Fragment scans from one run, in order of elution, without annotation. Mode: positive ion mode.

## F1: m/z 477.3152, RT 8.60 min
strong (>30%): 165.0715 477.3152
medium (5-30%): 128.1212 153.0355 166.0733 205.1079 270.2307 352.2772 365.1848 475.3091
weak (<5%): 389.3001

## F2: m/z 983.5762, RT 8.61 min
strong (>30%): 983.5782
medium (5-30%): 184.0558 544.3607 676.4205 681.3455 705.3237 979.6707 980.6612 981.6618
weak (<5%): 121.0758 149.0752 224.1866 262.2343 339.1829 342.2110 347.0865 477.3282 542.2388 625.3870 625.4323 633.4296 649.4141 659.4480 671.3956 689.2500 693.4294 702.2893 703.4723 704.4727 918.7095 922.6489 967.5883 981.5589

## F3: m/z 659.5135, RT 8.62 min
strong (>30%): 262.2407 516.4746 517.4779 534.4857 535.4892
medium (5-30%): 263.2440 278.2349 292.2530 296.2481 350.2975 486.4646 498.4631 518.4805 536.4943 657.4127
weak (<5%): 126.0078 245.2135 274.2410 297.2527 339.1849 357.1960

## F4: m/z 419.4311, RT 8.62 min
strong (>30%): 419.4305
medium (5-30%): 293.2845 349.3507 363.3661
weak (<5%): 294.2882 350.3505 364.3695

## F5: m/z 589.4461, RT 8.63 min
strong (>30%): 213.1105 315.1829 489.2958 587.5480
medium (5-30%): 131.0632 135.0966 143.0620 145.0799 185.0795 185.1132 187.0926 187.1305 195.1032 197.0809 199.1302 205.1032 211.0946 215.0885 231.1256 253.1460 279.1645 289.1694 290.1731 297.1765 298.1832 307.1875 333.1993 339.1901 490.3071 558.0127 586.0450 586.4199 587.2253 587.3777 587.4261 589.4548

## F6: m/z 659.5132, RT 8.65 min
strong (>30%): 262.2404 516.4752 517.4786 534.4857 535.4889
medium (5-30%): 245.2125 263.2436 274.2415 278.2363 292.2530 296.2481 350.2957 486.4626 498.4654 518.4835 536.4932 657.4137
weak (<5%): 297.2515

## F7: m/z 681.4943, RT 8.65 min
strong (>30%): 556.4682 574.4788 575.4827 681.4955
medium (5-30%): 129.9783 147.9926 353.2007 557.4708 576.4841 679.4457
weak (<5%): 346.2630 679.5706

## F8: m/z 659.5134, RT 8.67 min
strong (>30%): 262.2406 516.4752 534.4859 535.4890
medium (5-30%): 263.2434 292.2522 296.2473 297.2515 350.2972 486.4662 498.4622 517.4781 518.4817 536.4939 657.4158
weak (<5%): 126.0086 245.2126 274.2417 278.2378 339.1841

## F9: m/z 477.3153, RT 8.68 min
strong (>30%): 153.0337 171.0462 477.3151
medium (5-30%): 125.0364 135.0213 165.0712 172.0499 305.1626 365.1863 366.1876 417.2911
weak (<5%): 107.0219 154.0395 253.0583 418.2973 475.3197

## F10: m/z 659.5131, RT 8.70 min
strong (>30%): 262.2403 516.4752 517.4783 534.4865 535.4902
medium (5-30%): 245.2115 263.2438 296.2471 325.2057 350.3001 486.4640 498.4616 518.4817 536.4934 657.4268
weak (<5%): 278.2372 292.2515 487.4681

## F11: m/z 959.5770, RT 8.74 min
strong (>30%): 959.5750
medium (5-30%): 681.3540 957.6298
weak (<5%): 128.1187 133.0425 164.1331 226.9367 230.1767 262.2414 283.0098 321.3041 323.1903 325.2018 339.1858 357.1907 508.4094 515.2580 625.4286 627.4408 641.4141 643.4296 657.3455 657.3953 658.4110 659.4187 660.4283 682.3467 793.4845 794.4766 817.4995 818.4943 939.5507 956.6121 956.6727 956.7844 957.7387

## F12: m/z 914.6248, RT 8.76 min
strong (>30%): 104.0811 184.0559 257.2138 275.2259 280.2518 376.3145 394.3243 493.2738 510.3928 511.3897 554.4930 555.4946 572.5008 573.5130 734.5695 911.5612 912.6011
medium (5-30%): 159.0949 179.1600 258.2132 274.2381 281.2584 395.3301 447.2835 494.2734 536.4831 607.2645 639.2706 735.5646 851.5599 896.6171 898.6777 910.6254 910.7198 911.6381 911.7088

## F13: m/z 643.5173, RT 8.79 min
strong (>30%): 262.2408 280.2527 500.4801 501.4829 518.4908 519.4937 641.4189
medium (5-30%): 263.2435 264.2554 281.2566 325.2044 327.2215 339.1844 341.2003 342.2053 343.2166 355.1799 357.1960 359.2101 373.1889 498.4646 502.4924 503.4984 516.4744 520.5029 521.5073 522.5231 640.5134 641.5198
weak (<5%): 123.0953 126.0072 256.2514 260.2241 360.2159 371.1768 625.5045

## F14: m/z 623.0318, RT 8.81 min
strong (>30%): 477.9851 540.0036 623.0312
medium (5-30%): 289.9306 331.9451 351.9519 393.9638 413.9717 415.9667 455.9834 475.9906 541.0079 558.0151
weak (<5%): 269.9250 287.9362 353.9483 395.9603 457.9798 478.9854

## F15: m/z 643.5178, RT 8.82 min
strong (>30%): 262.2401 500.4800 501.4837 518.4904 519.4939 641.4175
medium (5-30%): 95.0584 256.2505 263.2436 264.2574 280.2509 325.2028 327.2190 339.1834 341.2002 342.2020 357.1936 359.2103 498.4677 502.4925 503.4998 516.4760 520.5043 521.5107 522.5220 640.5180 641.5170 643.5199
weak (<5%): 245.2130 334.3029 373.1916

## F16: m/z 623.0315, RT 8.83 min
strong (>30%): 477.9852 540.0045 623.0322
medium (5-30%): 289.9323 331.9451 351.9500 393.9647 413.9718 415.9683 455.9828 475.9899 541.0075 558.0155
weak (<5%): 353.9492 395.9599 457.9803

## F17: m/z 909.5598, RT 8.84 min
strong (>30%): 909.5597
medium (5-30%): 659.3693
weak (<5%): 133.0777 184.0550 201.1514 207.9792 259.1547 282.9597 301.2066 323.1885 325.2014 326.2097 331.1874 339.1858 358.2390 389.1896 390.0322 411.1706 413.2479 445.2658 473.2966 491.2615 504.3397 601.5032 653.3104 660.3667 661.3691 747.5083 749.4996 840.4912 851.5629 852.5673 906.5092 906.5920 906.6580 907.5901

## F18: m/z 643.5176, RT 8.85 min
strong (>30%): 262.2403 500.4795 501.4832 518.4902 519.4945
medium (5-30%): 263.2435 280.2526 339.1829 341.1989 502.4910 520.5005 522.5223 625.5071 640.5190 641.4163
weak (<5%): 264.2543 281.2542 334.3018 357.1961

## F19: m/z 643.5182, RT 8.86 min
strong (>30%): 262.2405 500.4801 501.4834 518.4906 519.4939
medium (5-30%): 263.2437 280.2520 281.2557 502.4885 520.4990
weak (<5%): 625.5071

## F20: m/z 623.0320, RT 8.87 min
strong (>30%): 540.0042 623.0317
medium (5-30%): 331.9447 351.9513 393.9633 413.9712 415.9669 455.9829 475.9901 477.9868 541.0067 558.0151
weak (<5%): 289.9336 457.9795

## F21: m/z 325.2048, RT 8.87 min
strong (>30%): 325.2028
medium (5-30%): 81.0407 102.0660 133.0759 142.0525 143.0630 149.1109 192.1562 192.8512 228.8839 256.2537 264.2528 282.3025 284.2854 323.1913

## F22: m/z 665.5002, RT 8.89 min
strong (>30%): 147.9922 538.5182 540.4734 541.4758 558.4843 559.4881 665.4995
medium (5-30%): 129.9799 300.2793 539.5210 560.4941
weak (<5%): 282.2681 542.4780

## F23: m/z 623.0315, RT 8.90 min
strong (>30%): 540.0038 623.0315
medium (5-30%): 262.2407 289.9305 331.9445 351.9522 393.9646 413.9714 415.9658 455.9838 475.9905 477.9851 500.4772 541.0085 558.0156
weak (<5%): 353.9480 457.9784

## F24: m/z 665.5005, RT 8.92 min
strong (>30%): 147.9924 538.5165 540.4732 541.4757 558.4845 559.4889 665.4999
medium (5-30%): 129.9797 282.2706 300.2791 329.1032 357.1001 389.1273 539.5205 542.4789 560.4903

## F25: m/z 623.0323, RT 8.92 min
strong (>30%): 540.0043 623.0316
medium (5-30%): 262.2401 331.9454 351.9514 393.9649 413.9722 415.9685 455.9825 475.9904 477.9852 500.4801 541.0064 558.0156
weak (<5%): 353.9480 457.9809 478.9856

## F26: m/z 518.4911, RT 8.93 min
strong (>30%): 280.2527 500.4795 501.4847 518.4897
medium (5-30%): 95.0583 256.2514 262.2402 281.2561 334.3030 502.4886
weak (<5%): 93.0422 105.0443 119.0612

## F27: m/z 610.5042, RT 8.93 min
strong (>30%): 610.5042
medium (5-30%): 85.0004 95.0585 151.1272 193.1412 295.1799 296.1832
weak (<5%): 81.0415 83.0569 107.0596 109.0754 121.0773 133.0786 144.0814 149.1133 152.1292 165.1434 175.1303 194.1432 237.0604 239.2226 257.2362 258.2347 275.2484 323.1895 324.1959 325.2088 353.1622 354.2538 355.1779 357.1969 607.4120 608.4191 608.4907 608.6679

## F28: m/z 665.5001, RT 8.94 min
strong (>30%): 147.9923 538.5172 540.4737 541.4775 558.4847 559.4877 665.5003
medium (5-30%): 129.9797 282.2683 300.2803 539.5218 542.4818 560.4936
weak (<5%): 663.4669

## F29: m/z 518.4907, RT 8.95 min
strong (>30%): 280.2520 500.4791 501.4834 518.4916
medium (5-30%): 81.0407 95.0585 119.0614 256.2501 262.2407 281.2547 334.3001 502.4855
weak (<5%): 83.0568 97.0749 105.0438 133.0784 263.2423

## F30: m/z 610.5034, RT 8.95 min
strong (>30%): 295.1794 610.5036
medium (5-30%): 85.0002 95.0593 151.1274 193.1410 296.1825
weak (<5%): 81.0410 109.0761 121.0776 123.0930 133.0798 144.0798 165.1429 175.1295 194.1458 237.0612 239.2213 257.2365 275.2486 297.1886 323.1893 325.2073 353.1600 355.1801 357.1957 607.4127 608.4171 608.6686

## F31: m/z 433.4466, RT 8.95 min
strong (>30%): 433.4472
medium (5-30%): 293.2848 363.3665
weak (<5%): 294.2878 364.3695

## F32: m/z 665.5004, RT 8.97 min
strong (>30%): 147.9923 538.5168 540.4730 541.4769 558.4844 559.4877 665.5010
medium (5-30%): 129.9801 300.2794 539.5221 542.4810 560.4926
weak (<5%): 282.2677

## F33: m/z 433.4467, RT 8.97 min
strong (>30%): 433.4467
medium (5-30%): 293.2856 363.3665
weak (<5%): 294.2873 364.3700 365.3725

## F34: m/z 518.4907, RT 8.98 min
strong (>30%): 280.2528 500.4792 501.4822 518.4897
medium (5-30%): 95.0578 119.0623 262.2395 281.2563 334.3028 502.4874
weak (<5%): 81.0399 97.0760 109.0758 121.0781 245.2126 263.2376

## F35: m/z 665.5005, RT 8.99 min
strong (>30%): 147.9921 538.5177 540.4728 541.4760 558.4847 559.4883 665.5007
medium (5-30%): 129.9798 300.2790 539.5211 542.4832 560.4897
weak (<5%): 101.9454

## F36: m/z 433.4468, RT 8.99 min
strong (>30%): 433.4468
medium (5-30%): 293.2839 363.3659
weak (<5%): 294.2869 364.3694

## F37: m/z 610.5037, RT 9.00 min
strong (>30%): 295.1805 610.5043
medium (5-30%): 85.0001 95.0589 109.0750 151.1280 165.1442 175.1292 193.1409 257.2361 296.1836 357.1939
weak (<5%): 107.0603 123.0934 144.0808 239.2230 258.2396 297.1848 323.1923 325.2058 355.1782 607.4067 608.4017 608.6746

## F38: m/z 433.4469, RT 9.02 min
strong (>30%): 433.4468
medium (5-30%): 293.2840 363.3668
weak (<5%): 294.2887 364.3695

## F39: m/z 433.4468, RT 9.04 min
strong (>30%): 433.4466
medium (5-30%): 293.2848 363.3661
weak (<5%): 294.2869 364.3693 365.3677

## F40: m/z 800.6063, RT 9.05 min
strong (>30%): 800.6069
medium (5-30%): 104.0804 132.0796 184.0554 797.5114
weak (<5%): 105.0849 178.0908 185.0596 311.2640 357.1948 361.2698 472.3567 500.4760 501.2869 502.2786 545.3600 613.5473 629.4570 687.4773 796.5118 798.5197 798.6058

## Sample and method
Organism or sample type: Sarcophyton glaucum
MS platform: maXis
Method: C18 reverse phase, ESI positive, maXis
Latitude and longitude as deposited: 7.18 N, 134.36 E
Material: soft coral tissue, dried
Extract: dichloromethane-methanol (1:1)
Genotype: clade F
Data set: Sarcophyton coral samples from Palau
Accession: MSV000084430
